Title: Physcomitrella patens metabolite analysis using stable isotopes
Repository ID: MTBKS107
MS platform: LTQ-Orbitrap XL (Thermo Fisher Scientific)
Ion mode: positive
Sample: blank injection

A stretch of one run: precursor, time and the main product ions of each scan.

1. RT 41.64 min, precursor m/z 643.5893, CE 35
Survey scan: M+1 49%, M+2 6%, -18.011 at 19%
High (above 50% of base peak): 371.8922, 531.3520, 625.5287
Mid (10-50%): 307.2405, 389.4538, 397.4393, 407.5012, 467.2672, 511.5685, 518.0796, 545.8276, 579.6049, 596.8947, 607.2847

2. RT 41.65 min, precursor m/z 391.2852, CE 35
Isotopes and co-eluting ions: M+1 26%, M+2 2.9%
High (above 50% of base peak): 149.0900
Mid (10-50%): 150.0435, 167.0366, 278.9097, 280.0145
Low (below 10%): 168.0683, 342.3608, 374.3986

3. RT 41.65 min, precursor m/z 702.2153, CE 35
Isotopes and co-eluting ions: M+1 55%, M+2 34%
High (above 50% of base peak): 428.9197, 445.0067, 666.1325
Mid (10-50%): 281.0704, 340.9628, 355.0150, 370.9098, 589.4305, 666.9661, 682.6874
Low (below 10%): 223.1065, 251.0897, 296.9805, 683.3879

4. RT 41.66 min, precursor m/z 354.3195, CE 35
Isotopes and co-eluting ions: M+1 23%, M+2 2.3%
High (above 50% of base peak): 313.3536, 330.9791
Mid (10-50%): 295.1767, 312.7433
Low (below 10%): 330.2601

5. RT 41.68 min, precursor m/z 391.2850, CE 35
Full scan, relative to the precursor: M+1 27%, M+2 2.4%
High (above 50% of base peak): 149.0560
Mid (10-50%): 167.0072, 260.3282, 278.8804

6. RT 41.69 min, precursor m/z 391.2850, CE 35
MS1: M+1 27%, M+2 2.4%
High (above 50% of base peak): 149.0474
Mid (10-50%): 150.1117, 167.1253, 278.8475
Low (below 10%): 259.7133, 279.9575, 374.3243

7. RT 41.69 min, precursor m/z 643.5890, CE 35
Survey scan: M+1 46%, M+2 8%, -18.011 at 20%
High (above 50% of base peak): 625.4592
Mid (10-50%): 181.2246, 223.1912, 370.8914, 516.2910, 517.2894, 531.3040, 576.0966, 583.2122, 602.0643, 607.4789, 608.8589, 615.4587, 619.9986

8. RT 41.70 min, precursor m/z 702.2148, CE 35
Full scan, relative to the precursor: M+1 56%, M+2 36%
High (above 50% of base peak): 429.0070, 444.9116, 666.5920
Mid (10-50%): 223.0431, 267.0561, 281.0684, 340.9884, 355.1132, 370.9059, 589.4541, 683.4165, 684.2290
Low (below 10%): 296.9667, 650.6924

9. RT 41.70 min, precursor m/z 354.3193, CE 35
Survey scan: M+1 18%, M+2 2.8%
High (above 50% of base peak): 313.1279
Mid (10-50%): 330.9380
Low (below 10%): 295.2855

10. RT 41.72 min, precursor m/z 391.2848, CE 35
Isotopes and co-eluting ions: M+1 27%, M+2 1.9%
High (above 50% of base peak): 149.0590
Mid (10-50%): 167.0087, 278.9168
Low (below 10%): 369.9086

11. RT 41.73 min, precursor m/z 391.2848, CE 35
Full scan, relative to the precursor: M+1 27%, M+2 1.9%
High (above 50% of base peak): 149.0751
Mid (10-50%): 150.1315, 166.9770, 278.8980
Low (below 10%): 260.2391, 260.9772, 280.0443, 370.7114, 374.3863

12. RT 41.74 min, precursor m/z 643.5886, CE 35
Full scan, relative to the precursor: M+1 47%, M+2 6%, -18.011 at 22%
High (above 50% of base peak): 625.3640
Mid (10-50%): 291.2582, 356.0215, 478.1987, 529.6133, 531.3212, 555.5595, 579.4982, 584.3678, 597.0543
Low (below 10%): 371.3743, 562.3791, 623.1609, 626.3420

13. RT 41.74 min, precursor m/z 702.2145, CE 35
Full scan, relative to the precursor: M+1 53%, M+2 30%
High (above 50% of base peak): 370.9530, 429.0215, 444.9299, 666.7144
Mid (10-50%): 223.1446, 267.1038, 281.1739, 297.0864, 341.1073, 355.0352, 589.4808, 665.2755, 666.0829, 683.5377

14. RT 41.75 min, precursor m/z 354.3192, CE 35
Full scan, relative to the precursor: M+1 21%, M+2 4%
High (above 50% of base peak): 313.3278
Mid (10-50%): 312.6913, 331.0634
Low (below 10%): 295.1921, 330.2706

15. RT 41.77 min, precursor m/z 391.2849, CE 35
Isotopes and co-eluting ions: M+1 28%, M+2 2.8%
High (above 50% of base peak): 149.0704
Mid (10-50%): 167.0001, 279.0728
Low (below 10%): 369.8515

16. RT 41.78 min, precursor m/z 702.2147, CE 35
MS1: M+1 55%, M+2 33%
High (above 50% of base peak): 429.0692, 444.9689
Mid (10-50%): 223.0767, 267.1388, 281.1142, 341.0840, 355.1481, 371.0144, 589.4035, 666.1364, 666.8752, 683.6391
Low (below 10%): 518.6178, 684.8342

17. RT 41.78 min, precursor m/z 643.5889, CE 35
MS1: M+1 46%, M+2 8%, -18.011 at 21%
High (above 50% of base peak): 625.4132
Mid (10-50%): 363.2443, 387.1719, 497.3589, 531.1323, 535.1780, 544.4255, 545.3084, 570.0891, 597.2160, 598.3386, 607.8087, 611.4859
Low (below 10%): 626.7368

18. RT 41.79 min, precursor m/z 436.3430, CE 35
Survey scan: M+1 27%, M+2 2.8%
High (above 50% of base peak): 391.0589
Mid (10-50%): 390.4337
Low (below 10%): 149.0163, 395.2571

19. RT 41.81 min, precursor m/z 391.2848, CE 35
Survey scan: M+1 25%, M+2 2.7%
High (above 50% of base peak): 149.0540
Mid (10-50%): 167.0131, 260.3235, 278.8773

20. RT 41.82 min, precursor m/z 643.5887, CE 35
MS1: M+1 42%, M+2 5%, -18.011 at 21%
High (above 50% of base peak): 531.4055, 625.3972
Mid (10-50%): 370.6779, 371.9330, 372.8815, 526.3598, 527.5828, 563.5829, 567.8078, 579.9000, 583.6602, 597.1546, 607.7934, 608.4495

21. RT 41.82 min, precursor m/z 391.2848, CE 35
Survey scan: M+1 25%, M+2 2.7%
High (above 50% of base peak): 149.0315
Mid (10-50%): 150.1309, 167.1055, 278.8920
Low (below 10%): 168.1302, 279.9059, 371.0138

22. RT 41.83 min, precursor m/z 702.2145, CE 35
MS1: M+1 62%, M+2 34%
High (above 50% of base peak): 428.9426, 444.9711, 666.3599
Mid (10-50%): 267.1088, 281.1262, 296.8528, 341.0599, 355.1879, 370.9568, 589.4031, 683.3627
Low (below 10%): 223.1705, 251.0638, 692.8195

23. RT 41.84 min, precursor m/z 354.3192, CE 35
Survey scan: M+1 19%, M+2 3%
High (above 50% of base peak): 313.2371
Mid (10-50%): 295.1947, 331.0413
Low (below 10%): 330.3396

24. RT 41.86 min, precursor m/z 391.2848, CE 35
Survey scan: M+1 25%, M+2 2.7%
High (above 50% of base peak): 149.0602
Mid (10-50%): 167.0836, 260.3079, 278.8814
Low (below 10%): 369.7801

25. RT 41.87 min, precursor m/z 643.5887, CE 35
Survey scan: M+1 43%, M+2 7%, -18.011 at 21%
High (above 50% of base peak): 625.2147
Mid (10-50%): 320.8902, 355.0671, 356.2798, 407.4022, 513.4737, 531.4446, 571.4891, 576.2568, 579.5869, 597.0273, 610.6216, 625.9916, 626.6251

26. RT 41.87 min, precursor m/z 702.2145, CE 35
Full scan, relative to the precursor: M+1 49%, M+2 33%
High (above 50% of base peak): 429.0192, 444.9451
Mid (10-50%): 223.0605, 267.0489, 281.0960, 297.0836, 341.1751, 354.9440, 370.4424, 371.0705, 589.5536, 665.9041, 666.6980, 683.9464

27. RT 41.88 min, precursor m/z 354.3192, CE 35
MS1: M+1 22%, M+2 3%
High (above 50% of base peak): 313.1765
Mid (10-50%): 331.0541
Low (below 10%): 295.1318

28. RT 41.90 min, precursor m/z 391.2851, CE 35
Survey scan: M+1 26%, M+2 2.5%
High (above 50% of base peak): 149.0621
Mid (10-50%): 166.9999, 279.0346
Low (below 10%): 369.8936

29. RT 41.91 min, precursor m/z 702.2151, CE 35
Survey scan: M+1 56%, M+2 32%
High (above 50% of base peak): 428.9694, 445.1153, 666.6223
Mid (10-50%): 281.1400, 296.7849, 325.0724, 341.0601, 355.1425, 371.0049, 444.4916, 589.4081, 665.6895, 683.1810, 684.1088

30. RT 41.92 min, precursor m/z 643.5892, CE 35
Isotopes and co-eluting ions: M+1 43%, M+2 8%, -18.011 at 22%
High (above 50% of base peak): 531.5043, 583.4843, 625.3710
Mid (10-50%): 255.2152, 356.1386, 408.9902, 443.9365, 456.2805, 457.4236, 483.2650, 518.5191, 523.1829, 597.5743, 608.5717

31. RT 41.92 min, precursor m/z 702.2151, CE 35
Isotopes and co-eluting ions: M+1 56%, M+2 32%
High (above 50% of base peak): 429.0606, 429.9028, 444.9330, 667.6805
Mid (10-50%): 267.0538, 341.3701, 342.1339, 355.3897, 371.0598, 371.9248, 445.9424, 590.4005, 591.5590, 666.5623

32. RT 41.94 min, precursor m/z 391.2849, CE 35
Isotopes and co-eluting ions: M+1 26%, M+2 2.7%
High (above 50% of base peak): 149.0363
Mid (10-50%): 167.0216, 278.9805
Low (below 10%): 341.2342

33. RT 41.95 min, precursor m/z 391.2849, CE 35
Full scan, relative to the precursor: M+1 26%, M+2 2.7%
High (above 50% of base peak): 149.0378
Mid (10-50%): 150.1554, 167.0221, 278.9157
Low (below 10%): 259.7084, 279.9623, 371.1196

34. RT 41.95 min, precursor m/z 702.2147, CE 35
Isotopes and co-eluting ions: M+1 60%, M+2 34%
High (above 50% of base peak): 370.9099, 429.0880, 444.9809, 666.6823
Mid (10-50%): 267.1033, 281.2190, 296.8510, 341.1646, 355.2114, 518.9659, 589.5742, 665.9619, 683.4917, 684.5032

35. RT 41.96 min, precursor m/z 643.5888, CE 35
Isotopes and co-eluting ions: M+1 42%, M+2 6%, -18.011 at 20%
High (above 50% of base peak): 531.3225, 625.1373
Mid (10-50%): 283.0901, 371.1428, 380.8606, 391.2764, 529.4081, 543.3281, 545.4654, 560.3287, 598.8206, 619.5095
Low (below 10%): 329.1889, 584.6259

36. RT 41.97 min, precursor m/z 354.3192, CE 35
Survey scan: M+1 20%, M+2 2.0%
High (above 50% of base peak): 313.2151
Mid (10-50%): 331.1450
Low (below 10%): 295.2412

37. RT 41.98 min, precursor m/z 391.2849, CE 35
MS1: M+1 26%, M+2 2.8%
High (above 50% of base peak): 149.1032
Mid (10-50%): 166.9719, 278.8388
Low (below 10%): 259.9446, 369.7914

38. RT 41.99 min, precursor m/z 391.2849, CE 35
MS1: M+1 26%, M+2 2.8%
High (above 50% of base peak): 149.0489
Mid (10-50%): 150.0901, 166.9586, 260.2728, 278.8842, 370.9627
Low (below 10%): 261.2581, 279.9456

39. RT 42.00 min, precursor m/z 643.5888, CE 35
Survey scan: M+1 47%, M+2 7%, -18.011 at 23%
High (above 50% of base peak): 531.1970, 625.5679
Mid (10-50%): 223.9549, 275.2972, 371.9164, 373.1419, 437.2497, 445.7553, 459.2478, 465.4059, 609.2266, 615.0811, 626.4884, 627.1620

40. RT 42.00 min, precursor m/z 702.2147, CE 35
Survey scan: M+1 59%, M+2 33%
High (above 50% of base peak): 370.8420, 429.0294, 444.9512, 666.2571
Mid (10-50%): 281.1714, 297.0694, 341.2029, 355.0186, 589.2845, 683.4224
Low (below 10%): 251.0974, 267.0735, 324.9787, 684.1679

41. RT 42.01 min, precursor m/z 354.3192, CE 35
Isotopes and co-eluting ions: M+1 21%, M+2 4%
High (above 50% of base peak): 313.1458
Mid (10-50%): 331.0385
Low (below 10%): 295.2075, 330.3745

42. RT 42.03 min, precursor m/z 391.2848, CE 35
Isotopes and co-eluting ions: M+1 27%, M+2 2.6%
High (above 50% of base peak): 149.0859
Mid (10-50%): 167.0714, 278.8630
Low (below 10%): 369.8130

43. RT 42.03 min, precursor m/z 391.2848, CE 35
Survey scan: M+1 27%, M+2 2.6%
High (above 50% of base peak): 149.0421
Mid (10-50%): 150.1148, 167.0988, 278.9819
Low (below 10%): 260.0621, 260.7987, 279.9787

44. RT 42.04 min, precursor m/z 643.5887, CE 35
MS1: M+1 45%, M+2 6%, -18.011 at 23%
High (above 50% of base peak): 531.2989, 625.2398
Mid (10-50%): 223.9957, 285.1074, 299.2128, 371.9153, 415.3774, 569.2375, 594.6424, 607.1313, 608.1017, 609.5427, 626.1844, 627.5878

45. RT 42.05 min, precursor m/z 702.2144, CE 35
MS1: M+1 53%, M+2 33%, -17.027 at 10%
High (above 50% of base peak): 428.9559, 445.0504, 666.4290
Mid (10-50%): 223.1239, 267.0759, 341.0971, 355.0769, 371.0151, 589.2709, 665.5048
Low (below 10%): 281.2156, 590.1568, 643.4987, 683.1861

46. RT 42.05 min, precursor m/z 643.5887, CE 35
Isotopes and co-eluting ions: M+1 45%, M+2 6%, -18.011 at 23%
High (above 50% of base peak): 620.5693, 626.4299, 627.4269
Mid (10-50%): 357.3455, 371.8879, 392.4702, 532.5159, 546.3088, 557.7407, 565.3060, 577.9180, 580.3548, 609.5739, 628.0544

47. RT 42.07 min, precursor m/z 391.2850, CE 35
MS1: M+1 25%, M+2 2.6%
High (above 50% of base peak): 149.0673
Mid (10-50%): 167.0023, 279.0479

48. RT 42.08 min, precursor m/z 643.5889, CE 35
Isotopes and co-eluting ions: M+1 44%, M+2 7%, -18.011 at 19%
High (above 50% of base peak): 531.2906, 625.4289
Mid (10-50%): 284.1194, 371.7842, 444.9569, 455.2378, 513.3360, 524.8484, 527.3362, 529.3857, 582.1245, 589.4951, 602.1293, 627.5764

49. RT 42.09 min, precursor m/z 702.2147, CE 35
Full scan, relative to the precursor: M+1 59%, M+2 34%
High (above 50% of base peak): 371.1279, 428.9871, 444.8467, 666.5821
Mid (10-50%): 267.0885, 281.1064, 297.2002, 341.1164, 355.1697, 589.4394, 650.8970, 665.8917, 683.3795, 684.4120

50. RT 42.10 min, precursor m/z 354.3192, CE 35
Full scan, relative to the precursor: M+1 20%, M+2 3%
High (above 50% of base peak): 313.1981
Mid (10-50%): 331.0364
Low (below 10%): 295.2951, 330.3289

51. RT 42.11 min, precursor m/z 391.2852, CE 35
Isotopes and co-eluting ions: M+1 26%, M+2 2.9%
High (above 50% of base peak): 149.0708
Mid (10-50%): 167.0076, 278.9096
Low (below 10%): 369.7080

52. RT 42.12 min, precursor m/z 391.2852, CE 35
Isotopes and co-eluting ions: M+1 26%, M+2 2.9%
High (above 50% of base peak): 149.0772
Mid (10-50%): 150.1398, 167.0168, 278.9196
Low (below 10%): 280.0853, 370.9964

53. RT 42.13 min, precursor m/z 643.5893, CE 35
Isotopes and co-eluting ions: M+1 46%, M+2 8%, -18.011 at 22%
High (above 50% of base peak): 531.5760, 608.2327, 625.4163, 626.7495
Mid (10-50%): 293.2078, 386.2864, 397.2858, 449.2385, 477.2921, 539.6996, 562.0710, 589.3981, 596.6408, 626.0690

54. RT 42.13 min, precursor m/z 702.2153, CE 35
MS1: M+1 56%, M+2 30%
High (above 50% of base peak): 370.8956, 428.9327, 444.9179, 666.6157
Mid (10-50%): 267.0889, 281.1353, 296.9723, 341.0693, 355.1130, 589.4438, 665.5741, 683.3537
Low (below 10%): 223.2207, 251.1519

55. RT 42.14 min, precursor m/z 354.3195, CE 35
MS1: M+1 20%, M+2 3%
High (above 50% of base peak): 313.1147
Mid (10-50%): 330.9895
Low (below 10%): 295.2689

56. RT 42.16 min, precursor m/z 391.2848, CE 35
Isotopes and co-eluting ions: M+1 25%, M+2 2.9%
High (above 50% of base peak): 149.0458
Mid (10-50%): 167.0735, 279.0507

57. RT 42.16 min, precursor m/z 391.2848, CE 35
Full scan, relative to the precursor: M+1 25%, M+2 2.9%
High (above 50% of base peak): 149.0309
Mid (10-50%): 150.1345, 166.9872, 278.9541
Low (below 10%): 167.9675, 260.1917, 260.9124, 278.3283, 279.9567

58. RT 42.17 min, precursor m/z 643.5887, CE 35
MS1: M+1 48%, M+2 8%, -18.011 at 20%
High (above 50% of base peak): 531.5224, 625.4277, 628.4234
Mid (10-50%): 197.0194, 205.0214, 294.8489, 545.5679, 552.9022, 568.6525, 576.5788, 580.1977, 598.0591, 608.4990, 612.0693

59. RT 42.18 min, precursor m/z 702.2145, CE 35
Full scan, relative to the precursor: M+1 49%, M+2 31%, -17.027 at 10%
High (above 50% of base peak): 428.9630, 444.8653, 666.3104
Mid (10-50%): 223.0280, 251.1013, 267.1088, 281.1615, 297.0413, 341.1100, 355.1688, 371.0184, 589.2739, 684.1060
Low (below 10%): 683.0895

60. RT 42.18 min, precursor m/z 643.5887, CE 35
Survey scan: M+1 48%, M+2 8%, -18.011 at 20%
High (above 50% of base peak): 626.1458, 627.3562
Mid (10-50%): 242.8552, 393.3431, 459.0764, 486.1873, 517.4833, 529.3484, 530.7129, 581.1700, 589.8981, 597.1016, 608.8475, 609.6466

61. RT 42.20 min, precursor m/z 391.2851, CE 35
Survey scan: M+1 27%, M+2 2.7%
High (above 50% of base peak): 149.0815
Mid (10-50%): 167.1012, 278.8653
Low (below 10%): 369.7248

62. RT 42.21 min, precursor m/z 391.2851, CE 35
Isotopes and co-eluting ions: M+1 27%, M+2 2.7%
High (above 50% of base peak): 149.1133
Mid (10-50%): 150.1240, 166.9921, 260.1199, 278.8914
Low (below 10%): 280.0639, 371.1711

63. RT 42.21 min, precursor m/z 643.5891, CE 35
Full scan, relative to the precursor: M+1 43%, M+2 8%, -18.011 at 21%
High (above 50% of base peak): 529.5497, 531.3068, 625.2006
Mid (10-50%): 356.1323, 369.0635, 372.1799, 454.9641, 483.2979, 522.3212, 539.7166, 569.3694, 580.0040, 583.5398, 594.7158

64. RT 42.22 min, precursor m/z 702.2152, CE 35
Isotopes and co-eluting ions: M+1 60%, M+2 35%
High (above 50% of base peak): 429.0339, 445.1005
Mid (10-50%): 223.1678, 281.0917, 341.1286, 355.1765, 370.8868, 444.3893, 589.5988, 666.5485, 683.7505
Low (below 10%): 296.9245, 324.9310, 588.9958

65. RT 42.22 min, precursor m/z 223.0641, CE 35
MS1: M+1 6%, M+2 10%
High (above 50% of base peak): 207.0836
Low (below 10%): 209.0633

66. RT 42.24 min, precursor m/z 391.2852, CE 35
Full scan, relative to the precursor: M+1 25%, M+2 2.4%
High (above 50% of base peak): 149.0782
Mid (10-50%): 166.9879, 278.8737

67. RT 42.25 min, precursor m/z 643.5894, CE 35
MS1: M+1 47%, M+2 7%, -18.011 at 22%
High (above 50% of base peak): 531.2631
Mid (10-50%): 294.3069, 309.2816, 371.8348, 444.7183, 524.3635, 534.0374, 568.2173, 576.0211, 601.9147, 624.9608, 625.5634, 626.3040, 634.5652

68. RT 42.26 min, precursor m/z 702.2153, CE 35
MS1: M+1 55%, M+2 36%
High (above 50% of base peak): 429.0288, 444.7944
Mid (10-50%): 223.0840, 267.1043, 281.1250, 341.1020, 355.1617, 371.0720, 589.4391, 666.1981, 666.8370, 683.5558, 684.2449
Low (below 10%): 207.1234

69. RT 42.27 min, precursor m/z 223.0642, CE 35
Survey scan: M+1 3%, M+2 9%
High (above 50% of base peak): 207.0748
Low (below 10%): 209.0545

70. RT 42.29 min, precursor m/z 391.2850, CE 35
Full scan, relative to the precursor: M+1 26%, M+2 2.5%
High (above 50% of base peak): 149.0337
Mid (10-50%): 167.0238, 279.0593
Low (below 10%): 278.2758

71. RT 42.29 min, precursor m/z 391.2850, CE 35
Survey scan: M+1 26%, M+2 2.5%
High (above 50% of base peak): 149.0632
Mid (10-50%): 150.1397, 166.9746, 278.9698
Low (below 10%): 259.9985, 280.0984, 370.9391

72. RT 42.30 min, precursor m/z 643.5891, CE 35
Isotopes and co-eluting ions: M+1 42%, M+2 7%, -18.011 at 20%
High (above 50% of base peak): 531.4050, 601.9937, 624.9664, 625.6946, 626.7336
Mid (10-50%): 237.1500, 252.8867, 363.3193, 429.3405, 446.0925, 479.5219, 503.6075, 612.3928, 635.3110

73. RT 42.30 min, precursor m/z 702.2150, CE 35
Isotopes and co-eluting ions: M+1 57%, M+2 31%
High (above 50% of base peak): 429.0008, 444.9639
Mid (10-50%): 341.0922, 355.0777, 371.0123, 589.5473, 666.1344, 666.7576, 683.4953, 684.4377
Low (below 10%): 223.1262, 266.9786, 281.0000, 518.8027

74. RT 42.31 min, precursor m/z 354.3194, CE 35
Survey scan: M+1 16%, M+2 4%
High (above 50% of base peak): 313.1946
Mid (10-50%): 331.0942
Low (below 10%): 295.1528

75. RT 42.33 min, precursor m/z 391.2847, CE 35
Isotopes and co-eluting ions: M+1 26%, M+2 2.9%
High (above 50% of base peak): 149.0474
Mid (10-50%): 167.0122, 278.8662
Low (below 10%): 369.6563

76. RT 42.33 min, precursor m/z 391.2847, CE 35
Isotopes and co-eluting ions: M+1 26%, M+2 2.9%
High (above 50% of base peak): 149.1002
Mid (10-50%): 150.0893, 167.0150, 278.8611
Low (below 10%): 279.8905, 370.9204

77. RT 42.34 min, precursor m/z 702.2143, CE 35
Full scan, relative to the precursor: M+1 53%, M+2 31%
High (above 50% of base peak): 429.0668, 444.8718
Mid (10-50%): 223.0982, 267.1358, 281.2155, 341.1339, 355.0182, 371.0355, 589.1473, 665.7012, 666.4778, 683.2680
Low (below 10%): 250.9657, 684.2357

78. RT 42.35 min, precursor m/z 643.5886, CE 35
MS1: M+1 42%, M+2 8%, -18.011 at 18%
High (above 50% of base peak): 625.5262
Mid (10-50%): 349.2605, 355.3922, 356.2422, 370.8500, 372.1996, 471.7827, 481.3868, 531.3777, 580.4410, 583.3753, 597.4017, 609.3973, 626.3607

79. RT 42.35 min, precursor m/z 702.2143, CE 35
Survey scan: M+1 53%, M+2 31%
High (above 50% of base peak): 266.8260, 371.1166, 429.0282, 429.9591, 444.8655, 446.0495, 667.3818
Mid (10-50%): 281.0558, 281.9039, 372.0734, 590.1849, 668.0615, 684.1714, 684.9709

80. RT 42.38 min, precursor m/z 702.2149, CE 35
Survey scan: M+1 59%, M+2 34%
High (above 50% of base peak): 429.0352, 444.9739
Mid (10-50%): 223.0961, 266.9731, 281.1442, 296.8949, 341.1688, 355.0985, 371.0111, 589.2882, 666.2367, 666.9005, 683.2439, 684.2200

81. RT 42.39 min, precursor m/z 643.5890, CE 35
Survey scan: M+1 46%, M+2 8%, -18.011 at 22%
High (above 50% of base peak): 531.4551
Mid (10-50%): 267.2354, 322.0001, 383.2968, 399.3203, 445.2534, 446.5435, 447.3860, 529.9808, 569.5490, 597.2234, 602.0285, 611.3575, 625.0157

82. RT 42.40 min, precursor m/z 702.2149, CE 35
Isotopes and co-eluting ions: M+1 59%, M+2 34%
High (above 50% of base peak): 430.0665, 444.9468, 445.8607
Mid (10-50%): 281.1956, 341.0391, 342.0888, 355.0255, 370.9532, 372.0673, 428.9763, 666.4853, 667.4963, 683.9178, 684.7968

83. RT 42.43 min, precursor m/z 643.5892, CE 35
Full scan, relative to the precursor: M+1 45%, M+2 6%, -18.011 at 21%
High (above 50% of base peak): 531.4973, 625.2599
Mid (10-50%): 282.0493, 319.2063, 337.2791, 388.4560, 426.6825, 453.4200, 565.9975, 594.4359, 602.2535, 607.9330, 621.1940, 634.5728

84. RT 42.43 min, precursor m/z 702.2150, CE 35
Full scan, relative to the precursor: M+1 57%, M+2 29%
High (above 50% of base peak): 429.0233, 444.8054, 666.4696
Mid (10-50%): 267.0291, 281.2050, 341.1018, 355.0780, 371.0160, 589.3700, 665.4377, 684.0521
Low (below 10%): 206.9759, 223.2305, 297.0480

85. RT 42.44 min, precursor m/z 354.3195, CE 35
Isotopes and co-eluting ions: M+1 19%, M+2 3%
High (above 50% of base peak): 313.1456
Mid (10-50%): 295.0513, 331.1638
Low (below 10%): 330.4117

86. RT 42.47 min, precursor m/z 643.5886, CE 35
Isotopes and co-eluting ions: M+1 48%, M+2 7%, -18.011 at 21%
High (above 50% of base peak): 531.5257, 625.0381
Mid (10-50%): 371.7315, 532.5434, 625.8868, 626.7084
Low (below 10%): 192.9539, 299.8258, 373.1180, 513.3071, 585.1205, 590.8256, 593.6339, 607.5789

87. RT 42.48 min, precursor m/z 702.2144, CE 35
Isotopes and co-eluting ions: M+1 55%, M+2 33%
High (above 50% of base peak): 371.0022, 429.0600, 444.9167
Mid (10-50%): 223.1384, 267.0291, 281.1810, 296.9460, 341.0229, 355.0474, 428.4007, 589.5090, 666.0552, 666.7150, 683.1826

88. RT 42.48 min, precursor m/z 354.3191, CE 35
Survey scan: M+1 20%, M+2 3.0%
High (above 50% of base peak): 313.1540
Mid (10-50%): 330.9782
Low (below 10%): 295.1438

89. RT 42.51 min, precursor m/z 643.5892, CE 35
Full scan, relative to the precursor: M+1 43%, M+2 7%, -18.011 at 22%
High (above 50% of base peak): 531.4312, 601.8269, 624.8602
Mid (10-50%): 420.2827, 513.4500, 529.5150, 530.5818, 561.4988, 564.0599, 585.1400, 602.7158, 607.3571, 608.5417, 626.3454

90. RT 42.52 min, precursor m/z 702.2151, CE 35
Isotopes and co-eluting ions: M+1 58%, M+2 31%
High (above 50% of base peak): 428.9673, 444.8890
Mid (10-50%): 223.1962, 281.1400, 341.1241, 355.0611, 370.8970, 589.0729, 589.6949, 666.5247, 683.5306
Low (below 10%): 207.0352, 267.0624, 665.4268

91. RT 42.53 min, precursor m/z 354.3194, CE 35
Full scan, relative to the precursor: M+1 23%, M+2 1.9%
High (above 50% of base peak): 313.1465
Mid (10-50%): 331.0353
Low (below 10%): 295.0986
